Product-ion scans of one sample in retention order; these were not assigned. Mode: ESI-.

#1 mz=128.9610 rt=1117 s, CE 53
62.965 : 0.43 / 84.944 : 1.00 / 85.030 : 0.48

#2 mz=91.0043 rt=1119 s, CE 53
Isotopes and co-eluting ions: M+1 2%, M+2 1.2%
56.515 : 0.81 / 71.964 : 0.91 / 89.008 : 1.00

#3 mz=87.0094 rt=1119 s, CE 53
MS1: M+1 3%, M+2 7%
63.829 : 0.22 / 83.936 : 0.25 / 87.009 : 1.00

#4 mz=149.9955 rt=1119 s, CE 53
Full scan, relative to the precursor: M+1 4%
60.932 : 0.80 / 61.919 : 0.83 / 64.038 : 0.84 / 66.971 : 0.85 / 77.017 : 0.84 / 79.959 : 0.82 / 91.976 : 1.00 / 99.113 : 0.94 / 102.108 : 0.80 / 106.901 : 0.79 / 118.992 : 0.91 / 122.909 : 0.85 / 126.049 : 0.92 / 144.860 : 0.84

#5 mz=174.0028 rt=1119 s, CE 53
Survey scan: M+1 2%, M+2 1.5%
52.518 : 0.03 / 53.296 : 0.04 / 61.988 : 1.00 / 79.759 : 0.04 / 149.848 : 0.04

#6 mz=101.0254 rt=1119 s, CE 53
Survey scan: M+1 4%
62.232 : 0.56 / 73.030 : 1.00 / 90.624 : 0.70 / 101.025 : 0.78

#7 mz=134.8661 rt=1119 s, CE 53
52.353 : 0.10 / 58.565 : 0.08 / 58.650 : 0.08 / 61.396 : 0.10 / 67.436 : 0.10 / 75.607 : 0.10 / 79.507 : 0.10 / 134.866 : 1.00

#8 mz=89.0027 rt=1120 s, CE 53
71.014 : 1.00 / 87.009 : 0.73

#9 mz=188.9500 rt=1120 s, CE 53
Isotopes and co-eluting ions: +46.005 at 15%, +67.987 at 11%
57.527 : 0.78 / 58.176 : 0.69 / 58.617 : 0.83 / 66.192 : 0.78 / 67.353 : 0.74 / 68.408 : 0.88 / 78.957 : 0.83 / 102.471 : 0.83 / 113.183 : 0.96 / 154.151 : 1.00 / 159.184 : 0.88

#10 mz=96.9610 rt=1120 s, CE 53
58.233 : 0.08 / 74.329 : 0.10 / 78.511 : 0.09 / 78.959 : 0.48 / 79.958 : 0.36 / 95.337 : 0.10 / 96.961 : 1.00

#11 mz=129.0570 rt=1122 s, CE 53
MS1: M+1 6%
53.077 : 0.42 / 60.184 : 0.55 / 84.944 : 1.00 / 111.863 : 0.61

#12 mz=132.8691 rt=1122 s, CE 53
51.400 : 0.09 / 56.657 : 0.09 / 63.422 : 0.10 / 72.381 : 0.09 / 80.456 : 0.09 / 88.262 : 0.08 / 96.071 : 0.09 / 132.869 : 1.00

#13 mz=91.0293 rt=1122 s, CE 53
50.692 : 0.38 / 54.253 : 0.35 / 56.953 : 0.40 / 72.925 : 0.39 / 91.030 : 1.00

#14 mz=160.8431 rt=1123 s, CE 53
71.229 : 0.30 / 73.030 : 0.50 / 91.925 : 0.26 / 97.845 : 0.28 / 99.302 : 0.30 / 160.843 : 1.00

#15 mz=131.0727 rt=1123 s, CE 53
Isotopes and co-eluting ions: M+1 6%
60.977 : 0.31 / 76.058 : 0.33 / 77.031 : 0.34 / 85.067 : 0.60 / 109.149 : 0.38 / 131.073 : 1.00

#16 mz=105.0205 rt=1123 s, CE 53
72.143 : 1.00

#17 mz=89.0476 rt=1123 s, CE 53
71.014 : 1.00 / 87.009 : 0.81

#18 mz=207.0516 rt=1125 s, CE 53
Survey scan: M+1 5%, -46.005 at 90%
54.721 : 0.68 / 58.606 : 0.67 / 58.956 : 0.67 / 61.308 : 0.77 / 67.857 : 0.86 / 73.753 : 0.96 / 75.705 : 0.85 / 92.681 : 0.95 / 100.616 : 1.00 / 148.937 : 0.82 / 151.207 : 0.88

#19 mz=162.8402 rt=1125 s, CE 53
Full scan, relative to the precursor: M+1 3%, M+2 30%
89.034 : 0.46 / 97.605 : 0.39 / 100.837 : 0.38 / 101.124 : 0.36 / 131.320 : 0.35 / 162.840 : 1.00

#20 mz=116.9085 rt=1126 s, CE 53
61.074 : 0.27 / 62.081 : 0.28 / 71.050 : 0.39 / 99.927 : 1.00

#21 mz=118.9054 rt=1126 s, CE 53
51.142 : 0.82 / 55.176 : 0.74 / 57.304 : 0.89 / 59.014 : 1.00 / 66.574 : 0.76 / 88.140 : 0.89

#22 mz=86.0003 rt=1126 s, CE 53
54.026 : 0.50 / 60.444 : 0.49 / 75.546 : 0.55 / 80.539 : 0.65 / 83.385 : 0.64 / 86.000 : 1.00

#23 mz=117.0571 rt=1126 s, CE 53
63.916 : 0.37 / 64.073 : 0.36 / 99.927 : 1.00

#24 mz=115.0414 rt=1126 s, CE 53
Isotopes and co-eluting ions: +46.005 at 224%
54.065 : 0.91 / 67.064 : 1.00 / 80.056 : 0.89 / 80.070 : 0.95 / 93.064 : 0.98 / 106.134 : 0.95

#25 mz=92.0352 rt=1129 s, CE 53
59.816 : 0.07 / 63.559 : 0.08 / 92.035 : 1.00

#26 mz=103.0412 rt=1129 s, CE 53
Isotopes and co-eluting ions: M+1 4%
53.936 : 0.25 / 57.034 : 0.91 / 59.014 : 0.97 / 73.030 : 0.64 / 103.041 : 1.00

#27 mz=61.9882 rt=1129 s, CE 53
61.988 : 1.00

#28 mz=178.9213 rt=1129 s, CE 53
52.821 : 0.76 / 60.468 : 0.70 / 67.475 : 0.83 / 75.171 : 0.76 / 77.496 : 1.00 / 83.388 : 0.82 / 93.519 : 0.83 / 140.751 : 0.86

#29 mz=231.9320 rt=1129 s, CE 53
57.842 : 0.71 / 77.130 : 0.78 / 120.647 : 1.00 / 164.751 : 0.79 / 191.748 : 0.89

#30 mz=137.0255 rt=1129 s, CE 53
50.800 : 0.18 / 51.641 : 0.16 / 62.659 : 0.17 / 93.035 : 1.00

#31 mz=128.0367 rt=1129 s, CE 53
69.926 : 0.42 / 87.070 : 0.38 / 128.037 : 1.00

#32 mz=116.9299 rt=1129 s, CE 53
52.030 : 0.29 / 73.030 : 0.42 / 99.927 : 1.00 / 116.930 : 0.82

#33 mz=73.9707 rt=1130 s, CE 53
51.523 : 1.00 / 52.185 : 0.85 / 53.957 : 0.90

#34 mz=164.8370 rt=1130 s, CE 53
56.209 : 0.71 / 63.816 : 0.81 / 66.269 : 0.89 / 152.247 : 1.00

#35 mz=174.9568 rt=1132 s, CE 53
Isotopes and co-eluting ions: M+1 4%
90.972 : 0.59 / 104.991 : 0.22 / 118.967 : 1.00 / 146.962 : 0.99 / 158.924 : 0.29

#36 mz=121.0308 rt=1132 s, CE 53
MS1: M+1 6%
60.066 : 0.49 / 61.988 : 0.95 / 71.173 : 0.45 / 81.363 : 0.51 / 94.031 : 1.00

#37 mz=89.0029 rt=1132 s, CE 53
71.014 : 1.00 / 72.993 : 0.16 / 87.009 : 0.59

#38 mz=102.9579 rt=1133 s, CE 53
57.034 : 0.82 / 59.014 : 1.00 / 73.030 : 0.39

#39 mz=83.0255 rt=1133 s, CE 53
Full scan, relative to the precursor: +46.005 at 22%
57.310 : 0.33 / 57.487 : 0.39 / 65.551 : 0.39 / 78.344 : 0.37 / 83.026 : 1.00

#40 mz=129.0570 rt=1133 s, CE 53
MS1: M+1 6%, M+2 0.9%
51.297 : 0.57 / 85.067 : 1.00 / 99.770 : 0.58

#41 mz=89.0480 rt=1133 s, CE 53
71.014 : 1.00 / 87.009 : 0.56

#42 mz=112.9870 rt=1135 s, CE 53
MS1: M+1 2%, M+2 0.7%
55.273 : 0.12 / 68.996 : 1.00 / 85.030 : 0.21

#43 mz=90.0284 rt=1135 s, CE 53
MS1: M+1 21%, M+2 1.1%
50.664 : 0.05 / 54.192 : 0.04 / 64.384 : 0.05 / 88.013 : 0.05 / 90.029 : 1.00

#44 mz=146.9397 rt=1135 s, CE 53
61.988 : 1.00 / 87.926 : 0.04 / 89.025 : 0.07 / 110.071 : 0.03 / 136.102 : 0.04

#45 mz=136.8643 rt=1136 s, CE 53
85.958 : 0.17 / 91.974 : 0.19 / 93.035 : 1.00 / 116.846 : 0.16 / 136.864 : 0.54

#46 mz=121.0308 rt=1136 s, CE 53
53.842 : 0.16 / 55.992 : 0.15 / 59.366 : 0.17 / 65.188 : 0.14 / 109.811 : 0.17 / 121.031 : 1.00

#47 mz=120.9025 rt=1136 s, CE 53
69.156 : 0.79 / 79.678 : 0.66 / 91.095 : 0.81 / 92.966 : 1.00 / 103.460 : 0.88

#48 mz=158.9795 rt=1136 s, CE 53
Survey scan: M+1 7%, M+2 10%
56.171 : 0.82 / 57.430 : 0.76 / 57.648 : 0.87 / 68.535 : 0.97 / 75.149 : 0.96 / 82.542 : 1.00 / 88.688 : 0.86 / 137.283 : 0.94

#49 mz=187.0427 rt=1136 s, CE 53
50.916 : 0.34 / 115.022 : 1.00 / 172.100 : 0.42 / 183.005 : 0.45 / 187.043 : 0.68

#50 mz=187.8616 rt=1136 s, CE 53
50.116 : 0.69 / 67.832 : 0.81 / 121.212 : 0.81 / 126.523 : 0.86 / 138.612 : 1.00

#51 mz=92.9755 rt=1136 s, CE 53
51.684 : 0.90 / 52.803 : 0.80 / 64.547 : 1.00 / 69.043 : 0.88 / 71.043 : 0.85 / 71.197 : 0.89 / 72.575 : 0.91

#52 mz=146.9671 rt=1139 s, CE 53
56.729 : 0.03 / 57.159 : 0.03 / 58.819 : 0.03 / 61.988 : 1.00 / 67.313 : 0.03 / 81.240 : 0.03 / 84.244 : 0.03 / 87.926 : 0.04 / 102.950 : 0.05

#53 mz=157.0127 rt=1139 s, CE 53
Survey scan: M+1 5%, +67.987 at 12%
89.025 : 1.00 / 91.972 : 0.22 / 102.122 : 0.19 / 109.092 : 0.16

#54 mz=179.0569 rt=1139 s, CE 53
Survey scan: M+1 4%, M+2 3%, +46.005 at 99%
57.976 : 0.78 / 91.973 : 0.81 / 122.895 : 1.00

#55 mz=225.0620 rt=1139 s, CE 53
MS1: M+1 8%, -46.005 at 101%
55.332 : 0.85 / 73.570 : 1.00 / 110.692 : 0.95 / 110.816 : 0.85 / 162.701 : 1.00

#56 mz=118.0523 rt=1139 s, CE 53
61.624 : 0.79 / 68.623 : 1.00

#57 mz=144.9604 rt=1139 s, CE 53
60.372 : 0.73 / 65.629 : 0.88 / 66.864 : 0.84 / 76.766 : 0.82 / 84.904 : 0.88 / 91.532 : 0.91 / 91.668 : 0.86 / 125.257 : 0.93 / 130.764 : 0.93 / 137.062 : 1.00

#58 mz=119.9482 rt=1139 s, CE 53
56.747 : 0.15 / 61.988 : 1.00 / 68.031 : 0.17 / 83.690 : 0.19

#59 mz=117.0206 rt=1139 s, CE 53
71.050 : 0.79 / 73.030 : 0.29 / 99.927 : 1.00

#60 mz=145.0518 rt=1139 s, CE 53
64.511 : 0.84 / 70.587 : 1.00 / 71.862 : 0.82 / 77.908 : 0.90 / 91.975 : 0.99 / 100.616 : 0.88

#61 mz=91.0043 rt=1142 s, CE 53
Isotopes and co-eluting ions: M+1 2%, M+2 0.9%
54.103 : 0.72 / 81.416 : 0.83 / 82.673 : 1.00 / 87.787 : 0.89

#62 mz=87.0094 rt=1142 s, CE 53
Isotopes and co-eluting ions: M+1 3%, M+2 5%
87.009 : 1.00

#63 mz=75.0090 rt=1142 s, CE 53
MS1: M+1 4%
53.003 : 0.08 / 69.766 : 0.08 / 75.009 : 1.00

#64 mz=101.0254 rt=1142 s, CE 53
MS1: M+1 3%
66.992 : 0.54 / 73.030 : 0.69 / 80.975 : 0.57 / 98.961 : 0.61 / 101.025 : 1.00

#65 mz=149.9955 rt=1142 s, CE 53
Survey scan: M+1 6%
94.099 : 0.71 / 115.988 : 0.70 / 127.155 : 0.67 / 149.995 : 1.00

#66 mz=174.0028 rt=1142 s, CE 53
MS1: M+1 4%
55.112 : 0.03 / 61.988 : 1.00 / 78.250 : 0.04 / 98.502 : 0.05 / 148.849 : 0.05 / 154.127 : 0.05 / 161.585 : 0.05

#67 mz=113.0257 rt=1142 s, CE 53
60.258 : 0.17 / 68.992 : 0.20 / 68.996 : 1.00 / 70.773 : 0.20 / 74.834 : 0.17 / 86.642 : 0.18 / 97.441 : 0.19

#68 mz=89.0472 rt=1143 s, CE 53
71.014 : 1.00 / 87.009 : 0.64

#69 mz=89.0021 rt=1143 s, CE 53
71.014 : 1.00 / 87.010 : 0.75

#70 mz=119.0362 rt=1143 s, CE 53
51.029 : 0.77 / 51.807 : 0.82 / 52.118 : 0.92 / 63.866 : 0.90 / 111.982 : 1.00 / 116.542 : 0.95

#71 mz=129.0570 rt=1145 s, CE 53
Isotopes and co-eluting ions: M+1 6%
54.771 : 0.52 / 65.494 : 0.54 / 67.888 : 0.63 / 69.108 : 0.60 / 73.676 : 0.72 / 84.943 : 1.00 / 118.979 : 0.73

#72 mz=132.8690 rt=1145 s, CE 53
51.326 : 0.08 / 56.622 : 0.07 / 58.315 : 0.08 / 132.869 : 1.00

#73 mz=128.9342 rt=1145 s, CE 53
54.811 : 0.70 / 68.672 : 0.67 / 68.686 : 0.75 / 88.555 : 0.87 / 92.755 : 0.77 / 106.290 : 0.76 / 118.887 : 1.00 / 125.678 : 0.74

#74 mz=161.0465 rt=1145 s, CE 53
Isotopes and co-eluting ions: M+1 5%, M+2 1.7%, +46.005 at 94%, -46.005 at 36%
59.014 : 0.62 / 63.949 : 0.47 / 73.030 : 1.00 / 105.922 : 0.67

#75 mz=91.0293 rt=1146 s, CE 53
55.598 : 0.37 / 57.853 : 0.32 / 58.896 : 0.37 / 60.028 : 0.31 / 62.103 : 0.42 / 70.197 : 0.38 / 80.767 : 0.41 / 91.029 : 1.00

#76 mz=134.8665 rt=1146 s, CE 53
59.406 : 0.14 / 59.456 : 0.15 / 69.153 : 0.17 / 104.519 : 0.15 / 134.867 : 1.00

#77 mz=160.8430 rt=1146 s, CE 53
59.014 : 0.44 / 73.030 : 1.00 / 80.993 : 0.29 / 82.102 : 0.38 / 120.045 : 0.31 / 126.086 : 0.36 / 160.843 : 0.97

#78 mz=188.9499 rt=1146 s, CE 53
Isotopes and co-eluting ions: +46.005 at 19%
61.352 : 0.77 / 62.742 : 0.81 / 85.120 : 0.92 / 94.622 : 0.88 / 104.425 : 1.00 / 119.278 : 0.84

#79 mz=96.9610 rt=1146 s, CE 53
63.074 : 0.11 / 77.997 : 0.10 / 78.959 : 0.58 / 79.958 : 0.43 / 96.961 : 1.00

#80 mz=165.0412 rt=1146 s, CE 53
62.027 : 0.89 / 62.750 : 0.86 / 83.567 : 0.91 / 91.381 : 0.87 / 110.740 : 1.00 / 112.722 : 0.94

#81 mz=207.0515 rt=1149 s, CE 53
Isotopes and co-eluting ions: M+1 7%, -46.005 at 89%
50.177 : 0.73 / 59.192 : 0.82 / 59.603 : 0.79 / 101.127 : 1.00 / 131.610 : 0.93 / 183.958 : 0.85

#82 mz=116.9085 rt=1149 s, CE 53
73.030 : 0.39 / 79.992 : 0.34 / 91.974 : 0.41 / 99.927 : 1.00

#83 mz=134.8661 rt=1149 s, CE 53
51.475 : 0.10 / 64.324 : 0.09 / 75.009 : 0.11 / 134.867 : 1.00

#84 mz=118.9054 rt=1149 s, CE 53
50.467 : 0.80 / 57.186 : 0.73 / 89.384 : 1.00 / 111.291 : 0.96

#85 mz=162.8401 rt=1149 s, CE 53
73.779 : 0.57 / 81.614 : 0.59 / 112.955 : 0.53 / 116.669 : 0.64 / 159.583 : 0.60 / 162.841 : 1.00

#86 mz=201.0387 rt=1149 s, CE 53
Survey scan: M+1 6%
55.470 : 0.12 / 67.266 : 0.11 / 89.025 : 1.00 / 146.715 : 0.14 / 150.115 : 0.13

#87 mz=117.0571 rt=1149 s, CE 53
71.050 : 0.68 / 99.927 : 1.00 / 117.057 : 0.46

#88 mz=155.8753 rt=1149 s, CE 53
54.091 : 0.12 / 57.976 : 1.00 / 72.109 : 0.13 / 137.095 : 0.19 / 155.875 : 0.28

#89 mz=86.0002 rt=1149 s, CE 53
65.906 : 0.81 / 66.524 : 0.96 / 77.409 : 0.78 / 80.546 : 0.70 / 86.000 : 1.00

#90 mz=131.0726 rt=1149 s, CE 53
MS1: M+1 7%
57.923 : 0.37 / 78.087 : 0.40 / 85.066 : 1.00 / 131.073 : 0.84

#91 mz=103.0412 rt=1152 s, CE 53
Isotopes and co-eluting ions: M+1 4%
57.034 : 0.85 / 59.014 : 1.00 / 73.030 : 0.52 / 80.896 : 0.29 / 87.926 : 0.44 / 103.041 : 0.90

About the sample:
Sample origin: Rattus norvegicus
Instrument: Thermo Q Exactive Orbitrap
Study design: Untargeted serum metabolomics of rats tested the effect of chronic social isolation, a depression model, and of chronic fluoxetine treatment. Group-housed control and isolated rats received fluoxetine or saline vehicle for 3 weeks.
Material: serum
Time: 3 weeks treatment
Health: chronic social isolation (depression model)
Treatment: vehicle (saline)
This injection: group: Chronic social isolation
Title: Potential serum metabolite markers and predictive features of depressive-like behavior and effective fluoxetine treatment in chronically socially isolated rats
